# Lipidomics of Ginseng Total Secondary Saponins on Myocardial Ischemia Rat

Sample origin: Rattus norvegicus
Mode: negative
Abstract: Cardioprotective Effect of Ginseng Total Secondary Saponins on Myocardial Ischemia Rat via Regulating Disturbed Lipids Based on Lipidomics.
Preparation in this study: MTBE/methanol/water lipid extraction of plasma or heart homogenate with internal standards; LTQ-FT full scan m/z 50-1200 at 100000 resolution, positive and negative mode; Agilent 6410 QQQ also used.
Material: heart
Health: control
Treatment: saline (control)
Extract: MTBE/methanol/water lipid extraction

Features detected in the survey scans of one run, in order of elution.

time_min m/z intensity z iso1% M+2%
14.07 922.581 4.6e3 - - -
14.07 898.580 4.2e3 - - -
14.07 748.626 3.3e3 - - -
14.07 810.528 3.2e3 - - -
14.07 695.610 3.1e3 - - -
14.07 870.549 2.9e3 - - -
14.07 763.510 2.4e3 - - -
14.07 878.515 2.1e3 - - -
14.07 902.515 2.0e3 - - -
14.07 788.545 1.4e3 - - -
14.09 830.611 8.9e3 1 51 -
14.09 720.631 6.6e3 1 30 -
14.09 778.596 4.6e3 - - -
14.09 702.620 4.0e3 - - -
14.09 885.467 3.9e3 - - -
14.09 788.524 2.0e3 - - -
14.09 896.567 1.7e3 - - -
14.09 748.663 1.6e3 - - -
14.10 896.637 7.6e3 1 55 -
14.10 894.548 3.3e3 1 44 -
14.10 964.626 3.0e3 - - -
14.10 926.516 1.9e3 - - -
14.12 942.814 2.6e3 - - -
14.12 1054.786 2.2e3 - - -
14.18 418.293 9.0e2 - - -
14.19 1100.239 4.4e3 1 67 -
14.19 1099.238 3.8e3 - - -
14.21 696.652 4.3e3 1 46 -
14.23 762.507 4.7e3 - - -
14.27 1004.771 6.6e3 1 66 -
14.27 725.642 6.4e3 - - -
14.27 698.623 4.9e3 1 61 -
14.27 776.639 4.5e3 - - -
14.27 747.663 2.4e3 - - -
14.29 830.495 1.6e3 - - -
14.30 1011.766 6.0e3 - - -
14.30 985.750 3.0e3 - - -
14.32 918.718 2.6e3 - - -
14.32 1031.790 2.4e3 - - -
14.32 849.470 1.8e3 - - -
